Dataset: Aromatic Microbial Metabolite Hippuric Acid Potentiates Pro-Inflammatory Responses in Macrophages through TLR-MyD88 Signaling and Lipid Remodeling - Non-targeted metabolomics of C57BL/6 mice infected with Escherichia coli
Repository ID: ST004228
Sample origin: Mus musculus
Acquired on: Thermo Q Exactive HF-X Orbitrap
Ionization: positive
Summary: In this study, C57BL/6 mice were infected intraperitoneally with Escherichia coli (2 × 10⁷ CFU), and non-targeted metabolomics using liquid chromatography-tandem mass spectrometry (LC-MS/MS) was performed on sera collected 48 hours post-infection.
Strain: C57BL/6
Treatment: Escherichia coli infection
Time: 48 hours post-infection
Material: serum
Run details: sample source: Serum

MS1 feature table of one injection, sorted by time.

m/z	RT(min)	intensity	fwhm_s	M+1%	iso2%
88.0760	13.10	5.3e6	169	-	-
137.0714	13.11	7.0e6	15	7	-
122.0815	13.11	6.8e6	26	-	-
118.0866	13.11	6.4e6	17	-	-
152.1286	13.13	2.6e6	26	-	-
198.9537	13.15	3.3e6	12	-	-
171.1132	13.19	4.5e6	87	-	-
195.1233	13.19	1.1e6	6	-	-
59.0607	13.21	5.3e6	9	-	-
61.0400	13.21	1.7e6	18	-	-
550.8823	13.25	7.0e5	123	-	-
198.9537	13.27	3.2e6	25	-	-
411.9187	13.28	3.3e5	99	-	-
149.0238	13.30	6.4e6	25	-	-
118.0866	13.32	5.5e6	10	-	-
152.1286	13.32	2.6e6	14	-	-
176.9763	13.36	4.1e5	18	-	-
195.1233	13.40	1.1e6	11	-	-
124.0873	13.42	6.0e5	5	-	-
160.0761	13.45	2.8e6	6	-	-
149.0237	13.49	6.3e6	6	-	-
118.0866	13.49	5.4e6	5	-	-
514.5312	13.49	2.8e5	8	58	-
170.0929	13.51	5.2e6	10	-	-
171.1133	13.51	4.8e6	29	-	-
213.0954	13.51	5.1e5	161	-	-
234.0777	13.51	3.4e5	27	-	-
122.0815	13.53	6.3e6	10	5	10
214.0914	13.53	4.4e6	216	-	-
195.1233	13.53	1.2e6	23	-	-
95.0607	13.53	5.0e5	97	-	-
191.1032	13.53	2.7e5	11	-	-
149.0238	13.55	5.8e6	5	-	-
499.0417	13.55	2.1e6	16	8	-
118.0795	13.55	1.3e6	78	-	-
112.0873	13.55	6.9e5	60	-	-
164.0851	13.55	3.8e5	81	-	-
147.0986	13.55	3.6e5	11	-	-
521.0236	13.55	3.5e5	16	-	-
536.1666	13.55	3.2e5	162	-	-
345.0468	13.55	3.1e5	15	-	-
169.0952	13.55	3.1e5	14	-	-
155.1275	13.57	5.4e6	6	-	-
358.2013	13.57	1.8e6	10	15	-
323.0773	13.57	1.5e6	15	9	-
137.1038	13.57	1.3e6	12	-	-
129.1026	13.57	1.3e6	11	-	-
147.1163	13.57	8.7e5	11	-	-
147.1167	13.57	8.3e5	8	-	-
212.1016	13.57	7.2e5	54	-	-
102.0917	13.57	3.5e5	29	-	-
158.0815	13.57	3.3e5	93	-	-
152.1286	13.59	2.4e6	8	-	-
90.0949	13.59	9.1e5	11	-	-
148.1102	13.59	8.0e5	10	-	-
345.0594	13.59	5.2e5	15	-	-
675.0060	13.59	4.6e5	18	-	-
239.1066	13.60	5.0e5	25	-	-
157.0743	13.62	5.1e5	76	-	-
521.0112	13.62	2.9e5	15	-	-
170.0929	13.64	3.9e6	34	-	-
83.0606	13.64	1.0e6	74	-	-
149.0238	13.66	6.7e6	20	-	-
114.0917	13.66	4.7e6	12	-	-
212.1004	13.66	7.9e5	26	-	-
124.0873	13.66	5.1e5	11	-	-
122.0815	13.68	6.6e6	26	-	-
86.0603	13.68	7.1e5	137	-	-
152.1286	13.70	2.3e6	38	-	-
118.0866	13.81	5.8e6	5	-	-
171.1133	13.83	4.1e6	6	-	-
194.0851	13.85	6.7e6	17	-	-
114.0917	13.85	4.5e6	7	-	-
198.9538	13.85	3.3e6	34	-	-
59.0607	13.93	5.4e6	31	-	-
176.1166	13.93	3.2e6	6	-	-
175.1375	13.94	7.2e5	7	-	-
176.9674	13.94	4.8e5	42	-	-
119.0900	13.94	3.3e5	273	-	-
116.0710	13.96	3.0e6	8	-	-
175.1001	13.96	8.5e5	6	-	-
175.1336	13.98	4.1e5	16	-	-
70.0654	14.00	3.7e5	10	-	-
161.0966	14.00	3.5e5	78	-	-
527.0479	14.00	3.4e5	14	-	-
175.7952	14.00	3.0e5	12	-	-
174.4477	14.00	2.9e5	12	-	-
176.1166	14.02	5.2e6	6	5	-
171.1133	14.02	4.0e6	9	-	-
130.0979	14.02	3.3e6	15	6	-
158.0929	14.02	3.0e6	10	6	-
386.2075	14.02	2.4e6	14	16	-
114.1029	14.02	3.5e5	15	-	-
149.0238	14.04	6.4e6	11	-	-
61.0400	14.04	1.6e6	49	-	-
184.1307	14.04	3.5e5	12	-	-
195.1233	14.06	1.1e6	15	-	-
175.1383	14.06	1.0e6	15	-	-
175.1266	14.06	6.5e5	14	-	-
70.0652	14.06	2.8e5	12	-	-
118.0866	14.08	6.5e6	17	-	-
184.1244	14.08	1.3e6	14	-	-
175.1111	14.08	3.4e5	16	-	-
194.0851	14.09	6.8e6	6	-	-
175.1026	14.09	7.3e5	11	-	-
175.1298	14.09	3.4e5	16	-	-
189.1351	14.11	6.7e5	15	-	-
212.0909	14.13	5.1e5	26	-	-
176.9681	14.13	3.6e5	11	-	-
118.0866	14.15	6.0e6	12	-	-
172.1337	14.15	2.8e6	74	10	-
135.1020	14.17	6.2e6	12	-	-
198.9537	14.30	3.4e6	9	-	-
212.0897	14.30	5.7e5	25	-	-
59.0607	14.32	6.1e6	25	-	-
171.1133	14.32	4.2e6	20	-	-
239.1396	14.32	3.7e6	62	-	-
165.0885	14.32	2.7e6	10	-	-
176.9753	14.32	4.0e5	23	-	-
124.0873	14.32	2.7e5	22	-	-
122.0815	14.34	6.8e6	16	-	-
528.9004	14.34	2.0e6	121	-	-
212.1017	14.34	6.3e5	110	-	-
210.0801	14.34	3.0e5	112	-	-
118.0866	14.38	6.2e6	27	-	-
61.0400	14.38	1.6e6	7	-	-
152.1286	14.42	2.2e6	16	-	-
149.0238	14.43	6.4e6	20	-	-
114.0917	14.43	4.6e6	49	-	-
212.0908	14.43	5.7e5	12	-	-
176.9763	14.43	3.9e5	46	-	-
91.0545	14.49	1.6e6	398	-	-
176.9674	14.49	4.1e5	25	-	-
61.0400	14.51	1.6e6	8	-	-
59.0607	14.53	6.1e6	14	-	-
172.1337	14.53	3.0e6	23	-	-
194.0851	14.55	6.9e6	8	-	-
171.1133	14.55	4.4e6	22	-	-
239.1396	14.55	3.8e6	14	-	-
109.1015	14.55	9.8e5	360	-	-
195.1233	14.55	9.3e5	100	-	-
704.8647	14.55	4.8e5	99	-	-
128.0710	14.55	2.7e5	164	-	-
176.9761	14.57	3.3e5	23	-	-
552.8461	14.60	7.9e5	121	-	-
354.9401	14.60	3.9e5	120	-	-
198.9538	14.62	3.7e6	17	-	-
194.0851	14.64	6.6e6	5	-	-
59.0607	14.66	5.8e6	5	3	-
61.0400	14.66	1.6e6	9	-	-
152.1286	14.70	2.2e6	42	-	-
374.9056	14.72	5.8e5	101	-	-
194.0851	14.74	6.5e6	7	-	-
149.0238	14.74	6.5e6	8	-	-
135.1020	14.83	5.9e6	54	-	-
114.0918	14.83	4.6e6	15	-	-
198.9538	14.83	3.3e6	6	-	-
172.1337	14.83	2.5e6	18	-	-
61.0400	14.87	1.7e6	24	-	-
194.0852	14.89	6.9e6	8	-	-
149.0238	14.89	6.8e6	20	-	-
171.1133	14.89	4.3e6	12	-	-
155.1071	14.89	4.7e5	280	-	-
394.8922	14.93	6.2e5	120	-	-
194.0851	14.96	6.4e6	6	-	-
59.0608	14.96	5.7e6	11	-	-
171.1133	14.96	4.3e6	9	-	-
198.9538	14.96	3.6e6	8	-	-
176.9762	14.96	4.1e5	26	-	-
176.9773	14.96	3.5e5	10	-	-
198.9538	15.02	3.5e6	7	-	-
114.0917	15.04	4.5e6	5	-	-
176.9682	15.04	3.8e5	16	-	-
172.1337	15.10	2.5e6	5	-	-
156.0773	15.11	4.6e6	18	-	-
171.1134	15.11	4.5e6	8	-	-
212.1029	15.11	3.8e5	7	-	-
122.0816	15.13	6.9e6	16	-	-
198.9538	15.15	3.6e6	5	-	-
173.0814	15.17	7.7e5	375	-	-
217.1076	15.19	2.5e6	190	-	-
61.0400	15.23	1.9e6	17	-	-
176.9764	15.23	3.4e5	12	-	-
171.1133	15.25	4.2e6	10	-	-
156.9911	15.27	8.2e5	108	-	-
176.9769	15.29	3.2e5	8	-	-
198.9538	15.30	3.8e6	18	-	-
376.8940	15.34	3.4e5	101	-	-
152.1286	15.36	2.0e6	6	-	-
118.0866	15.40	6.1e6	6	-	-
239.1396	15.40	4.0e6	62	-	-
190.1079	15.40	1.6e6	37	-	-
109.1016	15.40	9.0e5	44	-	-
214.9277	15.42	3.0e5	100	-	-
118.0866	15.46	5.9e6	3	-	-
88.0760	15.47	4.9e6	33	-	-
172.1337	15.47	2.6e6	28	-	-
149.0238	15.49	6.5e6	25	-	-
212.0909	15.49	6.8e5	23	-	-
552.8585	15.49	2.8e5	33	-	-
61.0400	15.51	1.6e6	7	-	-
550.8697	15.51	6.7e5	119	-	-
259.9670	15.53	4.1e5	146	-	-
235.9670	15.57	6.9e5	180	-	-
176.9678	15.57	4.5e5	24	-	-
176.9761	15.57	3.7e5	22	-	-
118.0866	15.59	5.7e6	11	-	-
122.0815	15.61	6.8e6	10	-	-
149.0238	15.61	6.7e6	7	-	-
88.0760	15.61	5.1e6	7	-	-
114.0917	15.61	4.6e6	31	-	-
61.0400	15.61	1.7e6	6	-	-
123.0407	15.63	1.2e6	292	-	-
152.1286	15.64	2.0e6	45	-	-
212.0903	15.64	7.8e5	17	-	-
129.0914	15.64	2.9e5	269	-	-
172.1337	15.66	2.3e6	20	-	-
91.0545	15.66	1.5e6	35	9	-
416.8741	15.66	3.0e5	9	-	-
276.9311	15.66	2.8e5	14	-	-
88.0760	15.68	4.9e6	16	-	-
374.9179	15.68	2.7e6	59	-	-
550.8824	15.68	8.2e5	99	-	-
574.8279	15.68	3.2e5	24	-	-
176.9765	15.68	3.0e5	16	-	-
396.8877	15.68	2.9e5	82	-	-
171.1133	15.70	4.7e6	37	-	-
61.0400	15.70	1.8e6	8	-	-
128.9536	15.70	4.6e5	7	-	-
212.0909	15.70	4.2e5	13	-	-
396.8999	15.72	2.2e6	8	-	-
64.0161	15.72	1.3e6	5	-	-
572.8641	15.72	8.2e5	8	-	-
594.8463	15.72	6.2e5	6	-	-
156.0773	15.74	4.1e6	32	-	-
418.8818	15.74	1.6e6	8	-	-
616.8281	15.74	4.4e5	6	-	-
118.0866	15.76	5.7e6	30	-	-
440.8638	15.76	1.3e6	7	-	-
638.8104	15.76	3.2e5	7	-	-
462.8458	15.78	1.2e6	7	-	-
484.8279	15.78	4.5e5	6	-	-
546.8287	15.78	3.1e5	6	-	-
62.9821	15.80	2.1e6	5	-	-
175.1195	15.80	1.1e6	15	-	-
194.1182	15.82	7.0e5	42	-	-
144.0659	15.82	2.8e5	9	-	-
261.1215	15.83	3.3e5	18	-	-
61.0400	15.85	1.1e6	11	-	-
234.0777	15.87	4.2e6	40	-	-
261.9622	15.91	5.6e5	23	-	-
256.0595	15.91	3.2e5	14	-	-
212.9364	15.93	6.5e6	4	-	-
114.0917	15.93	4.1e6	26	-	-
216.0671	15.93	3.9e5	26	-	-
326.9001	15.95	3.7e5	25	-	-
235.0810	15.95	3.2e5	29	-	-
264.8996	15.97	5.4e6	27	-	-
166.9755	15.97	3.7e5	24	-	-
282.9102	15.97	3.3e5	10	-	-
286.8815	15.98	3.3e6	26	-	-
128.9496	15.98	2.1e6	6	-	-
128.9653	15.98	1.5e6	6	-	-
128.9578	15.98	1.4e6	25	-	-
128.9615	15.98	1.0e6	9	-	-
234.9079	15.98	3.9e5	19	-	-
128.9416	16.00	1.7e6	11	-	-
173.0790	16.00	1.3e6	28	-	-
128.9591	16.00	1.1e6	11	-	-
410.8827	16.00	7.5e5	26	-	-
168.9282	16.00	2.9e5	17	-	-
538.8031	16.00	2.7e5	18	-	-
128.9669	16.02	9.9e5	4	-	-
65.0194	16.04	1.5e6	21	-	-
234.9111	16.04	9.0e5	10	-	-
297.9222	16.04	8.1e5	19	-	-
622.3596	16.04	7.2e5	12	-	-
487.8690	16.04	6.0e5	15	-	-
625.7901	16.04	5.4e5	13	-	-
519.8259	16.04	4.5e5	13	-	-
234.9276	16.04	4.4e5	21	-	-
403.8867	16.04	4.1e5	15	-	-
194.1157	16.04	3.9e5	27	-	-
218.1111	16.04	3.1e5	11	-	-
358.8934	16.06	2.2e6	17	-	-
236.9226	16.06	1.6e6	20	-	-
541.8209	16.06	1.3e6	13	-	-
517.8663	16.06	7.8e5	13	-	-
348.8820	16.06	7.6e5	23	-	-
168.9531	16.06	5.0e5	17	-	-
560.8111	16.06	3.9e5	22	-	-
65.0131	16.06	3.8e5	17	-	-
382.9056	16.06	3.7e5	18	-	-
234.9471	16.06	3.7e5	18	-	-
591.3592	16.06	3.4e5	16	98	-
611.8701	16.06	3.3e5	19	-	-
568.8754	16.06	3.2e5	13	-	-
226.9371	16.06	3.0e5	26	-	-
292.9089	16.06	2.9e5	26	-	-
252.9290	16.08	6.8e6	19	-	-
694.8496	16.08	2.3e6	13	-	-
663.8491	16.08	2.1e6	12	-	-
360.8789	16.08	1.3e6	12	-	-
581.8396	16.08	1.1e6	15	-	-
696.8220	16.08	1.1e6	10	-	-
466.8568	16.08	1.0e6	15	-	-
432.8388	16.08	9.1e5	21	-	-
274.9020	16.08	9.1e5	15	-	-
129.3808	16.08	6.7e5	15	-	-
603.8216	16.08	5.7e5	13	-	-
360.9235	16.08	4.8e5	21	-	-
443.9054	16.08	3.8e5	19	-	-
168.9291	16.08	3.5e5	13	-	-
706.3424	16.08	3.3e5	10	-	-
432.8647	16.08	3.2e5	25	-	-
647.8389	16.08	3.2e5	16	-	-
261.1315	16.08	3.1e5	22	-	-
234.8892	16.08	3.0e5	18	-	-
530.8299	16.10	4.0e6	16	7	-
621.8581	16.10	2.3e6	12	17	-
314.9034	16.10	2.2e6	18	-	-
169.9498	16.10	1.7e6	18	-	-
612.8399	16.10	1.3e6	8	-	-
168.9505	16.10	1.3e6	16	-	-
643.8397	16.10	1.3e6	13	-	-
104.0086	16.10	9.8e5	21	-	-
747.8313	16.10	8.5e5	9	-	-
537.8755	16.10	8.3e5	13	-	-
698.7690	16.10	7.4e5	16	-	-
665.8220	16.10	5.7e5	15	-	-
169.9805	16.10	5.2e5	20	-	-
128.5290	16.10	5.0e5	8	-	-
186.9446	16.10	4.7e5	27	-	-
190.9544	16.10	4.2e5	19	-	-
717.3334	16.10	4.0e5	10	-	-
464.8581	16.10	3.4e5	16	-	-
686.3321	16.10	3.0e5	8	-	-
436.3584	16.10	2.9e5	8	-	-
644.3410	16.10	2.9e5	10	-	-
404.8876	16.10	2.9e5	8	-	-
548.8665	16.11	5.8e6	15	8	-
592.8046	16.11	4.6e6	13	6	9
570.8484	16.11	4.5e6	15	-	-
610.8669	16.11	3.3e6	17	-	-
592.8304	16.11	3.0e6	15	-	-
614.8124	16.11	3.0e6	15	-	-
435.8562	16.11	2.3e6	12	-	-
601.8488	16.11	2.1e6	10	-	-
590.8577	16.11	2.1e6	12	16	-
276.9151	16.11	1.7e6	17	-	-
499.8293	16.11	1.6e6	8	-	-
58.7287	16.11	1.4e6	18	-	-
413.8613	16.11	1.3e6	10	-	-
58.7291	16.11	1.3e6	18	-	-
68.7266	16.11	1.2e6	18	-	-
738.8136	16.11	1.1e6	16	-	-
128.9624	16.11	1.0e6	17	-	-
68.7272	16.11	9.6e5	18	-	-
720.7772	16.11	9.5e5	15	-	-
623.8304	16.11	8.5e5	12	-	-
497.8567	16.11	8.5e5	15	-	-
634.8216	16.11	7.1e5	10	-	-
420.8679	16.11	7.0e5	12	-	-
230.9470	16.11	6.9e5	17	-	-
455.8657	16.11	6.6e5	13	-	-
444.8748	16.11	6.5e5	9	-	-
561.8300	16.11	6.4e5	16	-	-
633.3506	16.11	6.4e5	9	84	-
85.2201	16.11	6.0e5	17	-	-
656.8037	16.11	5.2e5	11	-	-
687.8042	16.11	4.6e5	6	-	-
298.9231	16.11	4.5e5	19	-	-
95.2174	16.11	4.2e5	16	-	-
538.8294	16.11	3.6e5	21	-	-
498.8105	16.11	3.6e5	19	-	-
580.3682	16.11	3.4e5	16	-	-
168.9641	16.11	3.3e5	21	-	-
572.8077	16.11	3.2e5	16	-	-
718.8041	16.11	3.1e5	11	-	-
111.7114	16.11	3.0e5	17	-	-
666.7756	16.11	2.8e5	11	-	-
61.4224	16.11	2.7e5	12	-	-
467.3453	16.11	2.7e5	11	-	-
486.8658	16.13	5.5e6	16	-	-
632.8489	16.13	4.8e6	13	11	-
128.9510	16.13	4.3e6	16	-	-
508.8480	16.13	4.3e6	13	-	-
442.9019	16.13	4.0e6	18	-	-
716.8315	16.13	2.9e6	16	15	-
636.7944	16.13	2.8e6	15	7	-
658.7765	16.13	2.7e6	12	11	-
326.8741	16.13	2.3e6	25	-	-
393.8651	16.13	2.0e6	16	-	-
674.8401	16.13	2.0e6	11	-	-
466.8435	16.13	1.7e6	11	-	-
676.8128	16.13	1.7e6	16	-	-
705.8401	16.13	1.6e6	10	-	-
147.9986	16.13	1.6e6	21	-	-
559.8572	16.13	1.1e6	13	-	-
354.8959	16.13	1.0e6	13	-	-
